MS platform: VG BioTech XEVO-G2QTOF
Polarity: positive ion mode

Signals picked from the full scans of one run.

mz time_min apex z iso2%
549.272 5.69 2.6e2 - -
1074.536 5.69 2.3e2 - -
85.027 5.69 1.8e2 - -
283.207 5.69 1.6e2 - -
465.287 5.69 1.4e2 - -
139.113 5.69 1.3e2 - -
733.374 5.71 3.6e2 - -
259.198 5.71 2.5e2 - -
209.152 5.71 2.3e2 - -
450.233 5.71 2.1e2 - -
207.139 5.71 1.8e2 - -
169.120 5.71 1.2e2 - -
806.342 5.75 5.3e2 - -
551.286 5.75 3.2e2 - -
253.193 5.78 5.5e2 - -
463.273 5.78 5.2e2 - -
175.147 5.78 4.1e2 - -
621.328 5.78 3.0e2 - -
290.086 5.78 2.8e2 - -
275.206 5.78 2.3e2 - -
303.222 5.78 2.3e2 - -
783.374 5.78 1.5e2 - -
305.250 5.80 4.4e2 - -
111.019 5.80 4.3e2 - -
251.180 5.80 3.6e2 - -
161.133 5.80 2.4e2 - -
224.165 5.80 2.4e2 - -
249.058 5.80 2.1e2 - -
460.302 5.80 2.0e2 - -
110.020 5.80 1.6e2 - -
460.318 5.81 3.9e2 - -
706.355 5.81 3.8e2 - -
766.367 5.81 3.6e2 - -
133.101 5.81 3.5e2 - -
583.215 5.81 2.9e2 - -
112.016 5.81 2.5e2 - -
195.067 5.81 2.3e2 - -
311.237 5.81 2.1e2 - -
177.167 5.81 1.2e2 - -
519.327 5.83 4.9e2 - -
